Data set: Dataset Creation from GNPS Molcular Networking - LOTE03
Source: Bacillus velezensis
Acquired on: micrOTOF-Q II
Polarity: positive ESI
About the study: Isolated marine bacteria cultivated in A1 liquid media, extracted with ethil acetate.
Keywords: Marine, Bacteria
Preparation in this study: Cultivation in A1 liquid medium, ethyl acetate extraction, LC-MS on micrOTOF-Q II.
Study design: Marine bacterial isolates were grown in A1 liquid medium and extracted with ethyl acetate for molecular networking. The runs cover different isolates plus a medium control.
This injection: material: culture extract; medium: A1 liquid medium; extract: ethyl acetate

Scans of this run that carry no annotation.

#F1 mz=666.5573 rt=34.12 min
[101.0502,22]|[109.1169,23]|[145.1233,100]|[146.1344,28]|[265.1935,25]|[274.1842,23]|[283.2552,28]|[289.2364,97]|[290.2446,60]|[299.2294,21]|[308.2418,26]|[311.2996,63]|[325.3026,61]|[335.0329,24]|[357.2725,22]|[361.2939,69]|[405.3156,32]|[407.2968,31]|[433.3702,32]|[434.3499,25]|[481.3618,24]|[482.3574,32]|[505.3970,33]|[506.4124,35]|[649.5156,63]|[650.4951,36]|[663.4453,34]|[664.4535,32]

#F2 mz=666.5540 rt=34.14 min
[145.1207,100]|[146.1205,15]|[217.1846,8]|[289.2377,62]|[290.2386,14]|[291.2238,7]|[311.2878,13]|[313.2287,4]|[325.3051,17]|[326.3275,8]|[361.2926,36]|[362.3008,12]|[369.3539,4]|[389.2471,7]|[433.3532,39]|[434.3422,14]|[463.3887,5]|[483.3235,4]|[485.3300,5]|[505.3926,18]|[577.5045,4]|[598.4815,5]|[649.5241,28]|[650.5374,10]|[651.4976,5]|[664.4816,6]|[664.6852,4]|[666.5456,14]

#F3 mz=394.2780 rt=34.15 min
[95.0855,1]|[97.0048,1]|[97.9976,1]|[99.0205,8]|[101.0186,1]|[126.0359,15]|[127.0371,1]|[128.0376,1]|[169.1843,1]|[272.2590,1]|[287.1674,1]|[291.1101,1]|[297.2495,1]|[304.2059,1]|[338.2592,1]|[347.2406,1]|[350.0738,1]|[378.0657,1]|[378.3020,1]|[391.9130,1]|[392.3179,1]|[394.2760,100]

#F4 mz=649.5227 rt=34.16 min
[101.0522,34]|[102.1165,42]|[107.0849,18]|[115.0739,18]|[122.0637,18]|[267.2815,18]|[278.1562,22]|[291.2305,17]|[307.2478,32]|[309.2728,18]|[310.2870,20]|[355.2580,17]|[424.2838,18]|[431.2839,18]|[441.3163,16]|[465.3613,17]|[489.4094,18]|[498.3297,16]|[511.3820,19]|[521.2010,18]|[521.4446,18]|[524.4626,17]|[616.5063,16]|[632.3248,18]|[633.4431,25]|[633.5569,24]|[646.4865,100]|[647.4797,44]

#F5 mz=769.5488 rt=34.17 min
[117.0998,33]|[273.1869,39]|[297.2917,37]|[309.1993,41]|[311.2915,66]|[324.7242,33]|[336.2389,37]|[340.2144,40]|[341.3472,56]|[342.1943,39]|[342.3461,57]|[353.1993,83]|[365.2694,44]|[369.3957,38]|[377.7892,37]|[385.3573,100]|[386.3668,32]|[404.2767,38]|[476.2884,42]|[503.3205,37]|[596.5201,38]|[635.4182,37]|[671.5046,33]|[689.6088,35]|[730.5544,33]|[741.5100,50]|[755.5596,38]|[767.5419,44]

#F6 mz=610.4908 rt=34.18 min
[87.0382,9]|[117.0941,9]|[263.2606,9]|[275.1422,10]|[281.1474,8]|[283.1453,8]|[283.2679,8]|[309.2795,30]|[310.2894,13]|[311.2980,19]|[313.3001,13]|[314.2962,13]|[327.1914,8]|[357.3625,8]|[372.3291,8]|[415.2676,25]|[433.3228,8]|[457.3812,10]|[464.3075,8]|[491.3514,9]|[509.5567,8]|[523.4053,8]|[591.4473,9]|[596.5054,10]|[607.4199,14]|[608.3801,10]|[608.6232,22]|[610.4905,100]

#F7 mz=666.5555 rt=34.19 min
[127.1103,4]|[145.1201,100]|[146.1285,11]|[147.1281,4]|[289.2368,93]|[290.2341,21]|[307.2621,4]|[311.2940,4]|[315.1019,3]|[325.3087,9]|[361.2958,26]|[362.2856,8]|[405.3251,4]|[433.3491,26]|[434.3480,5]|[435.3529,5]|[505.4044,9]|[506.4211,4]|[577.4580,5]|[649.5196,49]|[650.5188,20]|[651.5222,5]|[653.5327,4]|[663.4478,5]|[664.5298,4]|[666.5632,22]

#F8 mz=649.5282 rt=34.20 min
[91.0452,25]|[115.0762,19]|[273.2459,24]|[307.1776,29]|[309.2730,100]|[310.2849,22]|[315.2631,19]|[321.1981,19]|[325.3144,19]|[352.2634,19]|[374.2843,28]|[379.1284,19]|[396.4629,20]|[409.3101,19]|[441.3494,26]|[451.3510,22]|[460.3524,21]|[543.2902,19]|[558.0734,30]|[595.4801,20]|[614.4808,23]|[616.4207,36]|[617.5168,23]|[634.5701,20]|[645.4841,23]|[646.4858,38]|[647.4666,46]|[649.5308,40]

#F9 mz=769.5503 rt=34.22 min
[101.0710,23]|[295.6936,65]|[298.7159,24]|[309.2168,34]|[311.2933,56]|[312.2947,47]|[314.2893,22]|[317.7045,41]|[318.2031,36]|[335.2797,29]|[341.3473,100]|[342.3392,53]|[349.1990,24]|[351.1948,23]|[353.2041,23]|[354.2332,36]|[357.2697,37]|[373.2028,23]|[377.8095,50]|[385.3776,55]|[386.3726,23]|[405.2458,22]|[457.4350,43]|[761.0702,34]|[761.5277,64]|[763.2000,23]|[767.5428,43]|[769.5406,88]

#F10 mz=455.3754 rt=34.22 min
[107.0712,92]|[283.1788,67]|[315.2029,75]|[328.9925,75]|[336.2287,52]|[352.3177,35]|[369.2970,37]|[369.7750,87]|[371.1631,57]|[384.3550,72]|[386.6863,42]|[412.4296,65]|[437.3615,100]|[438.3465,72]|[450.0956,40]|[453.0046,37]|[453.2111,85]|[453.4008,92]

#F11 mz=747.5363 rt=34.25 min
[309.1917,57]|[311.3264,41]|[322.2214,24]|[333.7629,55]|[339.6958,28]|[340.2194,30]|[341.3411,84]|[342.3476,31]|[347.7479,30]|[353.2144,62]|[355.7822,29]|[378.3161,48]|[382.7272,26]|[385.3685,100]|[386.3677,30]|[399.8261,25]|[404.4542,24]|[421.2553,28]|[465.3002,25]|[517.4398,24]|[523.2745,31]|[552.5117,29]|[612.8870,27]|[623.5112,26]|[696.4840,29]|[739.0150,49]|[739.5303,45]|[745.5952,62]

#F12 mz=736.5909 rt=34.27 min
[117.0928,4]|[200.0987,5]|[255.2302,29]|[256.2153,5]|[280.1957,11]|[281.1737,6]|[283.2559,4]|[297.2802,9]|[306.7296,5]|[309.2719,7]|[316.7249,6]|[349.2424,4]|[365.3104,5]|[380.2360,4]|[433.2286,4]|[461.8349,4]|[519.3267,4]|[597.3939,4]|[660.4437,4]|[666.5833,4]|[670.5433,5]|[679.4277,5]|[721.5626,7]|[722.5320,4]|[733.5613,14]|[733.9948,4]|[734.5908,5]|[736.5974,100]

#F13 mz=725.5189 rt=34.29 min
[117.0874,26]|[265.1620,25]|[273.7556,26]|[283.1588,24]|[285.7297,18]|[295.6843,38]|[296.1748,19]|[309.1843,21]|[311.2919,100]|[317.6969,25]|[341.3611,46]|[342.3526,34]|[343.2943,20]|[353.2169,39]|[367.2448,26]|[377.2119,28]|[377.8864,22]|[385.3602,70]|[397.2211,31]|[400.3163,31]|[421.2384,27]|[441.2664,20]|[459.2783,23]|[563.4224,23]|[634.4357,19]|[696.5017,18]|[717.4748,45]|[723.5499,26]

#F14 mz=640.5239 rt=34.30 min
[131.1106,10]|[285.2832,100]|[286.2818,29]|[299.2916,20]|[307.1950,11]|[315.2715,10]|[316.2886,14]|[324.1764,12]|[329.3176,18]|[330.3271,15]|[343.3209,49]|[344.3498,18]|[373.3238,29]|[389.3250,14]|[391.3300,18]|[431.3618,28]|[432.3553,10]|[447.3027,13]|[449.3737,17]|[449.5431,11]|[467.4034,11]|[489.4231,21]|[503.3819,12]|[621.4994,15]|[623.5022,59]|[624.5203,27]|[625.5075,14]|[638.5451,20]

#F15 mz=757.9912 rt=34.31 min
[95.0755,44]|[107.0707,47]|[257.1762,40]|[274.1677,47]|[281.0493,46]|[299.0487,59]|[302.2163,41]|[302.7014,38]|[309.1998,39]|[323.2319,64]|[324.1981,51]|[339.1838,37]|[341.3399,80]|[342.7662,52]|[349.1508,65]|[357.0537,44]|[364.3814,41]|[367.2440,41]|[369.3585,50]|[371.1108,100]|[397.2421,39]|[405.3927,41]|[430.3625,39]|[472.3182,47]|[479.2379,51]|[514.3667,40]|[572.3586,41]|[706.5052,60]

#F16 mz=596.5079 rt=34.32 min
[133.0828,11]|[158.0743,11]|[258.1812,12]|[271.2561,34]|[272.2543,14]|[285.2738,19]|[286.2667,10]|[291.2072,9]|[307.2379,10]|[317.3047,11]|[329.3084,100]|[330.3277,32]|[331.0276,10]|[339.2838,11]|[345.1459,10]|[347.3168,10]|[387.3455,32]|[388.3465,17]|[397.3666,10]|[405.2205,11]|[407.4667,10]|[445.4026,11]|[486.3495,13]|[579.4868,36]|[580.4814,17]|[583.4211,11]|[594.4934,15]|[596.5055,42]

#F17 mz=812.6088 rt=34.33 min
[117.0835,84]|[123.0809,58]|[287.7061,78]|[311.2115,58]|[331.1631,75]|[339.3140,71]|[342.3533,78]|[355.8084,53]|[370.2898,60]|[389.2398,65]|[391.7704,100]|[407.2924,51]|[424.3258,82]|[429.2470,56]|[429.4263,73]|[446.2413,51]|[447.1364,44]|[447.2682,44]|[492.4177,75]|[515.3447,45]|[525.4196,76]|[526.3854,62]|[603.4968,60]|[658.5141,47]|[660.5179,55]|[667.5102,71]|[676.5469,51]|[740.4468,64]

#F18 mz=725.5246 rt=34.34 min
[133.0800,29]|[265.1643,33]|[274.1691,12]|[295.6919,26]|[297.2913,18]|[309.1797,25]|[311.2961,100]|[312.2867,14]|[336.2622,18]|[339.2514,11]|[341.3343,64]|[353.2148,22]|[355.7913,26]|[356.2882,13]|[358.2542,16]|[377.8000,11]|[385.3700,53]|[386.3688,18]|[397.2507,14]|[429.3867,15]|[441.2712,12]|[552.4877,10]|[623.4962,10]|[716.9844,23]|[717.5121,30]|[717.9957,12]|[723.4555,16]|[725.5251,83]

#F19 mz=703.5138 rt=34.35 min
[109.0921,28]|[133.0823,28]|[254.2002,25]|[265.1765,43]|[271.1412,37]|[285.0050,24]|[298.7393,29]|[311.3330,20]|[327.1976,41]|[341.3475,52]|[342.3377,53]|[353.2096,40]|[370.3769,20]|[377.8178,33]|[385.3600,100]|[399.8112,27]|[407.3127,23]|[441.2465,23]|[447.3929,22]|[483.3768,26]|[503.3189,21]|[504.2938,23]|[520.3362,20]|[552.4759,25]|[661.4484,21]|[695.5010,32]|[701.5156,27]|[703.5168,65]

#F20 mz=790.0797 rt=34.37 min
[115.1007,55]|[145.9052,47]|[266.1765,44]|[276.7230,56]|[281.1544,43]|[292.2057,42]|[305.1904,55]|[307.2239,48]|[313.2523,67]|[324.2330,59]|[329.2400,49]|[342.3492,40]|[367.3670,40]|[369.3652,39]|[377.2265,40]|[406.2561,49]|[415.3303,55]|[443.2993,40]|[446.2126,45]|[465.3472,40]|[485.2891,43]|[498.3759,43]|[505.2997,100]|[536.8698,45]|[615.4942,42]|[629.4860,40]|[672.5096,45]|[790.0859,42]

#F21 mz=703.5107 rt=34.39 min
[133.0872,46]|[265.1602,29]|[276.1553,37]|[295.6893,34]|[309.1930,18]|[333.1820,20]|[339.7065,15]|[341.3429,72]|[342.3423,15]|[353.2137,29]|[355.7889,33]|[356.3010,23]|[377.8055,21]|[378.2913,15]|[385.3672,50]|[386.3577,18]|[399.8124,20]|[459.2773,18]|[503.3090,15]|[597.4947,16]|[652.4413,15]|[685.5269,16]|[686.4958,14]|[694.9919,26]|[695.5045,28]|[695.9840,25]|[701.5533,14]|[703.5113,100]

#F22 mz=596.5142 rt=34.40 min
[99.0754,5]|[111.1172,9]|[117.0873,5]|[276.1880,4]|[285.2737,11]|[289.3481,4]|[291.2201,6]|[310.2106,7]|[327.2213,4]|[327.3103,7]|[329.1856,5]|[329.3002,100]|[330.3098,18]|[345.2971,5]|[347.3071,19]|[387.3422,15]|[388.3420,8]|[406.3199,4]|[445.3876,10]|[468.2142,4]|[505.3698,5]|[579.4731,12]|[580.4608,15]|[581.4191,5]|[581.5344,6]|[593.5720,6]|[594.5517,18]|[596.5086,39]

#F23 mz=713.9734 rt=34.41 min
[133.0824,24]|[291.2231,23]|[291.7216,33]|[297.2765,38]|[306.1490,38]|[310.1504,27]|[329.1623,23]|[341.3417,100]|[344.2521,27]|[349.2340,34]|[361.2160,32]|[365.2438,22]|[365.7737,22]|[368.2210,28]|[385.3669,25]|[441.2699,32]|[503.3372,23]|[540.4584,26]|[543.3673,25]|[559.3698,23]|[573.4117,22]|[579.4211,22]|[693.6516,25]|[694.6993,35]|[710.6069,34]|[711.6758,44]|[711.8882,23]|[713.9756,67]

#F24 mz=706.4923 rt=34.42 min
[101.0570,17]|[117.0857,21]|[133.0814,29]|[274.1765,36]|[291.1810,18]|[292.7079,19]|[297.3154,27]|[299.7232,22]|[309.1806,30]|[314.7206,27]|[317.7180,22]|[341.3407,100]|[342.3393,22]|[353.2109,38]|[377.2110,21]|[385.3735,61]|[397.2397,36]|[441.2757,20]|[560.3339,18]|[569.3626,39]|[623.5302,20]|[687.4708,29]|[695.4818,26]|[695.9976,36]|[698.4677,19]|[703.5282,26]|[704.0110,69]|[704.5065,32]

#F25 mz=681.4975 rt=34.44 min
[117.0838,23]|[133.0841,19]|[265.1808,29]|[273.6970,35]|[295.6974,21]|[299.3001,36]|[311.2838,51]|[313.2984,23]|[317.6995,23]|[318.2074,22]|[325.2732,20]|[341.3299,100]|[342.3334,28]|[343.3301,26]|[353.2071,30]|[355.8006,20]|[377.7978,21]|[385.3698,87]|[386.3589,25]|[397.2388,26]|[421.2291,18]|[447.4131,30]|[653.3791,20]|[666.6321,21]|[667.5272,26]|[672.9788,19]|[678.5536,18]|[679.4131,27]

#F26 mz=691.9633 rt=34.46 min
[117.0930,31]|[274.1760,23]|[284.1152,19]|[285.1488,18]|[290.7175,27]|[291.2150,54]|[295.6960,20]|[299.7394,18]|[307.2528,18]|[308.2466,25]|[309.2075,23]|[320.2650,20]|[328.7716,18]|[341.3437,55]|[349.2684,100]|[350.2453,22]|[366.2807,33]|[367.2620,50]|[385.3600,30]|[407.2958,65]|[425.3137,33]|[483.3611,34]|[521.3875,17]|[523.3635,26]|[540.4160,21]|[598.4754,26]|[616.4622,22]|[689.5374,70]

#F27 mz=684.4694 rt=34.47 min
[97.0936,19]|[283.1863,21]|[284.2124,20]|[295.6905,25]|[297.3176,33]|[299.2952,39]|[309.1797,50]|[323.2122,18]|[325.7302,19]|[327.2003,20]|[341.3443,100]|[342.3441,41]|[343.3224,31]|[353.2166,24]|[377.2146,27]|[385.3567,30]|[386.3764,23]|[387.3653,22]|[397.2482,43]|[492.4095,18]|[493.4088,26]|[548.3517,22]|[549.8308,20]|[666.6354,20]|[667.5162,31]|[681.5203,18]|[682.0078,35]|[682.5376,31]

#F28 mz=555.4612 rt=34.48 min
[102.1218,4]|[241.9655,2]|[257.1404,1]|[265.1259,2]|[271.2285,2]|[285.3551,1]|[299.3337,1]|[307.2737,1]|[327.1925,2]|[330.2335,1]|[366.2725,1]|[368.2742,1]|[371.2166,5]|[407.2600,1]|[420.3086,1]|[425.3410,1]|[427.0161,2]|[511.3216,1]|[518.4506,1]|[535.4546,1]|[539.3966,3]|[547.3547,1]|[552.3452,3]|[552.4562,2]|[552.6484,12]|[553.5240,11]|[553.8408,1]|[555.4546,100]

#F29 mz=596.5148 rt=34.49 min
[117.0912,5]|[271.2585,11]|[285.2709,12]|[291.2153,4]|[299.2962,24]|[300.3124,7]|[309.1994,5]|[329.3071,100]|[330.3083,22]|[331.3130,4]|[343.3188,12]|[349.2664,8]|[387.3467,17]|[388.3538,4]|[405.3954,4]|[406.3340,6]|[429.3025,4]|[445.3882,7]|[505.3275,5]|[522.4004,6]|[540.4345,6]|[579.4778,34]|[580.4954,19]|[581.4819,5]|[593.4164,4]|[593.5906,4]|[594.6016,18]|[596.5107,23]

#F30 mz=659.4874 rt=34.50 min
[133.0855,58]|[265.1437,17]|[283.1891,20]|[289.1469,20]|[309.1898,72]|[317.7020,36]|[341.3513,100]|[353.2134,45]|[355.7867,23]|[377.2065,25]|[385.3714,94]|[394.2401,17]|[397.2455,37]|[441.2852,24]|[459.2750,88]|[460.2784,19]|[473.4013,21]|[535.4403,21]|[562.3817,19]|[579.4965,19]|[622.4497,21]|[641.5144,37]|[642.5172,25]|[643.5037,24]|[649.4959,20]|[656.5010,20]|[657.4453,31]|[657.6284,19]

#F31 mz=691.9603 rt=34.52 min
[115.0760,35]|[117.0859,93]|[262.1143,54]|[262.1950,32]|[270.2355,32]|[278.1141,43]|[284.7426,37]|[291.2129,98]|[292.7270,35]|[307.2471,39]|[349.2630,76]|[367.2671,50]|[386.7886,32]|[393.1947,32]|[398.2426,42]|[407.3051,98]|[425.3434,64]|[463.3363,32]|[465.3493,100]|[466.3438,69]|[478.2497,39]|[482.3677,38]|[483.3552,77]|[500.3579,34]|[523.3864,77]|[583.2592,34]|[673.3340,59]|[689.4834,83]

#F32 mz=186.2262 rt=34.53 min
[117.0591,33]|[119.9596,32]|[126.9645,19]|[128.1422,44]|[130.1573,100]

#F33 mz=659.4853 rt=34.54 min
[117.0954,18]|[133.0830,25]|[265.1651,18]|[274.1698,17]|[297.3160,21]|[310.1890,22]|[318.1978,18]|[341.3484,100]|[342.3427,31]|[353.2193,76]|[354.2174,19]|[355.7772,17]|[356.7977,22]|[377.2348,18]|[377.8027,18]|[385.3649,98]|[386.3763,37]|[397.2472,55]|[459.2735,45]|[516.3134,18]|[524.8157,20]|[525.3050,22]|[527.2904,21]|[557.4542,20]|[564.3853,18]|[641.4716,31]|[642.4885,34]|[657.4739,26]

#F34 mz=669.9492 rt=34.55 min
[112.1123,9]|[117.0880,21]|[167.0872,11]|[271.2290,11]|[283.2576,12]|[284.1797,15]|[306.1454,15]|[309.1869,12]|[312.1726,24]|[312.3112,18]|[325.3094,100]|[326.3092,15]|[327.3290,10]|[331.7152,14]|[339.7036,11]|[341.2313,10]|[341.3400,29]|[343.7812,11]|[353.2396,13]|[459.2710,12]|[476.4302,10]|[608.4048,9]|[651.4850,15]|[652.5039,20]|[652.9019,12]|[653.5306,10]|[655.4951,14]|[667.6268,35]

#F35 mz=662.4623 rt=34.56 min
[133.0867,32]|[265.1740,15]|[274.1659,16]|[276.1521,26]|[283.1756,16]|[289.1512,23]|[298.7429,15]|[309.1906,56]|[311.3031,22]|[320.1600,17]|[333.1880,15]|[341.3320,100]|[353.2137,20]|[377.2104,30]|[378.3109,16]|[385.3619,31]|[386.3628,15]|[398.2585,22]|[421.2556,23]|[469.3726,15]|[483.3414,16]|[485.3365,18]|[516.7994,17]|[527.3528,15]|[591.3735,18]|[659.4999,30]|[660.4702,30]|[660.6824,20]

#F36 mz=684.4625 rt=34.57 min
[101.0517,33]|[105.0957,21]|[117.0862,32]|[133.0861,21]|[273.7267,22]|[274.7733,21]|[297.3053,44]|[311.3639,19]|[312.3020,31]|[330.2378,20]|[333.1921,37]|[341.3370,100]|[371.2114,22]|[375.1870,25]|[385.3780,33]|[397.2377,24]|[471.3061,34]|[483.3507,20]|[499.3396,23]|[527.2983,26]|[529.3785,32]|[556.1240,20]|[557.3813,27]|[573.3161,21]|[649.5878,20]|[666.6427,28]|[667.5576,41]|[682.6046,25]

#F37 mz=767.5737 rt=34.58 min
[102.1254,40]|[107.0834,29]|[115.0705,45]|[133.0881,43]|[255.2212,51]|[256.2322,52]|[277.1878,32]|[280.2141,42]|[284.7140,36]|[291.2117,56]|[292.2159,30]|[297.2760,40]|[303.2089,33]|[309.2216,53]|[311.2979,69]|[312.2982,35]|[341.3525,100]|[349.2603,44]|[367.2119,32]|[387.3394,35]|[405.3059,38]|[407.2913,89]|[408.2803,31]|[479.2771,32]|[540.4131,36]|[737.5349,29]|[740.5403,33]|[765.6257,42]

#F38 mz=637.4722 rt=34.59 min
[293.1938,11]|[309.1953,20]|[336.2818,12]|[337.2769,11]|[341.3450,71]|[342.3472,16]|[343.3151,34]|[353.2431,12]|[355.2644,100]|[356.2545,28]|[357.2763,18]|[369.3029,10]|[373.2727,37]|[374.2795,15]|[377.2097,15]|[385.3615,83]|[397.2416,18]|[419.2143,11]|[424.8372,10]|[471.3313,11]|[505.2773,9]|[573.3514,17]|[623.5189,24]|[629.5598,10]|[634.4058,13]|[635.4222,22]|[635.6531,17]|[637.4750,27]

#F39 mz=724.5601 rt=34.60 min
[89.0475,2]|[101.0687,2]|[107.9696,2]|[227.2017,2]|[263.1409,3]|[268.1731,2]|[279.1646,2]|[283.1619,3]|[291.2235,3]|[311.2870,22]|[312.3015,7]|[317.7352,3]|[327.2121,2]|[337.2330,2]|[341.3409,5]|[355.1585,2]|[359.2855,3]|[369.3533,4]|[374.8136,2]|[384.1523,2]|[441.3897,2]|[470.0446,3]|[591.0773,2]|[708.6813,3]|[721.5577,3]|[722.3236,2]|[722.4656,2]|[724.5621,100]

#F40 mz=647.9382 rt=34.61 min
[109.0977,12]|[261.2187,13]|[262.1486,12]|[269.2383,11]|[284.2879,13]|[297.3065,11]|[301.2901,9]|[306.2428,8]|[307.2627,13]|[309.1612,10]|[339.2732,10]|[341.3353,15]|[396.2414,11]|[413.3902,9]|[414.3719,14]|[435.1976,10]|[456.4023,9]|[463.2575,10]|[479.2236,11]|[509.4819,8]|[541.4586,8]|[551.3754,9]|[573.3785,9]|[597.4366,10]|[603.5233,8]|[615.4257,9]|[631.4597,8]|[645.4893,100]

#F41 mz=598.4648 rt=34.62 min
[115.0633,11]|[117.0827,11]|[120.0481,10]|[133.1132,9]|[271.2717,16]|[285.2744,16]|[291.2189,10]|[299.2997,19]|[309.2437,15]|[327.2040,15]|[329.3087,100]|[330.3051,32]|[332.3067,9]|[333.2271,9]|[339.1839,8]|[347.3104,13]|[353.2356,10]|[387.3510,15]|[405.3836,9]|[407.2970,18]|[414.6812,11]|[429.2951,9]|[563.4042,12]|[579.4824,39]|[580.4765,14]|[582.4727,11]|[583.4321,26]|[596.5344,35]

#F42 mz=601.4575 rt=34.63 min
[160.0749,4]|[161.0382,3]|[283.2880,5]|[309.2641,6]|[313.2325,6]|[349.2354,3]|[350.2531,4]|[352.1911,3]|[353.3514,3]|[371.2541,5]|[399.2218,4]|[408.2971,7]|[412.4982,3]|[413.3913,3]|[413.4866,5]|[415.2657,13]|[422.3607,4]|[425.3463,6]|[429.2739,3]|[465.3305,6]|[487.3242,3]|[500.3656,4]|[523.4120,3]|[568.4937,4]|[569.5117,5]|[583.3736,4]|[598.5440,6]|[601.4576,100]

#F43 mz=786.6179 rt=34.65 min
[277.2350,6]|[277.7007,7]|[277.9920,5]|[285.1570,6]|[285.2820,6]|[291.2351,7]|[329.2956,14]|[334.0245,5]|[335.7447,5]|[337.2235,5]|[341.3532,5]|[349.2553,11]|[350.2860,6]|[383.3047,5]|[403.3268,5]|[412.2628,5]|[429.5150,6]|[465.4535,5]|[480.3959,5]|[484.3527,5]|[485.4460,6]|[517.2684,5]|[554.4833,6]|[596.4589,5]|[642.1863,5]|[769.6049,13]|[770.6235,8]|[786.6140,100]

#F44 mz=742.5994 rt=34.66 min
[101.0910,37]|[117.0756,34]|[282.1218,34]|[291.2064,54]|[301.2963,35]|[302.2637,48]|[309.2791,48]|[329.3102,69]|[331.2432,37]|[341.3362,43]|[349.2393,52]|[371.2297,40]|[413.4004,30]|[417.3696,58]|[418.3680,26]|[430.2728,28]|[465.3639,25]|[467.8278,33]|[475.3914,35]|[485.2820,28]|[529.3389,25]|[608.8484,25]|[714.5179,43]|[725.5690,83]|[726.5343,87]|[726.6680,38]|[727.5330,51]|[740.5828,100]

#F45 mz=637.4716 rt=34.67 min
[117.0872,19]|[133.0781,22]|[265.1575,18]|[283.1665,13]|[283.2724,12]|[297.3088,21]|[327.2017,14]|[341.3449,48]|[343.3202,11]|[353.2062,27]|[355.2595,100]|[356.2665,41]|[373.2867,28]|[377.2114,17]|[385.3679,46]|[386.3515,15]|[387.3810,13]|[397.2394,20]|[403.3856,10]|[429.3879,13]|[491.4263,10]|[535.4708,11]|[591.3546,17]|[613.3311,10]|[623.5007,25]|[628.9655,14]|[634.4183,11]|[635.3528,14]

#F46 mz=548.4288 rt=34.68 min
[105.0600,7]|[120.0417,31]|[133.0711,5]|[262.1799,8]|[271.1595,4]|[283.2987,10]|[296.3456,8]|[298.3403,100]|[299.3336,12]|[339.1115,4]|[341.3347,17]|[360.1801,4]|[383.2721,5]|[400.2882,24]|[401.2784,6]|[404.2635,9]|[418.2950,9]|[436.3081,5]|[503.3357,5]|[512.4099,17]|[513.4029,8]|[529.3675,4]|[530.4249,75]|[531.4214,43]|[533.4819,6]|[534.4691,4]|[545.4700,9]|[546.4769,16]

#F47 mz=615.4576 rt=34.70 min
[133.0816,49]|[283.1891,26]|[287.1428,18]|[309.1951,27]|[327.1984,23]|[333.1688,29]|[341.3356,100]|[355.2304,21]|[375.1922,21]|[377.2208,17]|[385.3735,64]|[397.2344,17]|[403.3677,17]|[415.2617,52]|[416.2562,18]|[425.3219,18]|[438.3175,22]|[441.2547,17]|[491.4003,18]|[529.3498,18]|[535.4161,18]|[591.3512,23]|[597.4648,35]|[608.3854,32]|[609.4316,20]|[612.5956,20]|[613.3766,30]|[613.4830,26]

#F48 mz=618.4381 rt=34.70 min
[133.0836,33]|[276.1577,23]|[309.1827,81]|[333.1878,36]|[336.2625,53]|[341.3386,86]|[342.3401,55]|[353.2286,45]|[370.2271,29]|[377.2090,36]|[378.2141,27]|[385.3664,100]|[386.3651,32]|[397.2322,83]|[398.2338,49]|[399.2580,37]|[415.2515,31]|[421.2565,31]|[427.2906,24]|[429.3946,27]|[439.3371,27]|[440.3635,26]|[481.2503,32]|[513.3911,32]|[615.4586,88]|[616.4410,58]|[616.5613,54]|[618.4438,44]

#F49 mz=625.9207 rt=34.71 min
[266.2888,15]|[277.0060,17]|[302.1456,15]|[313.2943,15]|[314.1990,16]|[325.3053,100]|[349.1593,19]|[353.2291,51]|[359.2415,16]|[365.1323,14]|[385.3554,14]|[415.2460,27]|[416.2639,22]|[441.2859,18]|[485.3426,34]|[491.2840,19]|[491.7539,15]|[493.3868,21]|[495.2199,20]|[499.4616,14]|[529.3622,16]|[567.2639,33]|[585.2888,24]|[603.4036,15]|[605.4890,26]|[610.5347,15]|[618.9680,17]|[623.5964,24]

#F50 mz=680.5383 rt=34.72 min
[95.0825,8]|[167.8469,7]|[199.1806,7]|[227.1923,17]|[268.2043,7]|[271.2105,13]|[281.2176,9]|[298.2686,9]|[311.2858,100]|[312.2852,10]|[325.2611,9]|[331.2493,9]|[331.3369,9]|[340.2199,8]|[341.3422,28]|[355.2593,7]|[377.2309,8]|[401.7657,9]|[403.2976,10]|[521.8036,7]|[615.5181,8]|[661.5890,8]|[663.4663,12]|[664.4578,8]|[664.7273,7]|[677.4698,12]|[678.4650,23]|[678.6004,15]

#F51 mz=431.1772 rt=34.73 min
[70.0845,2]|[166.0641,2]|[284.2351,2]|[295.2477,3]|[321.0868,2]|[321.1915,3]|[373.1266,2]|[374.1055,3]|[387.3615,3]|[399.1131,11]|[400.1171,5]|[401.1247,7]|[401.3049,2]|[402.1266,5]|[406.0822,3]|[415.1425,56]|[416.1463,19]|[417.1429,2]|[424.3674,2]|[429.2986,9]|[431.1802,100]
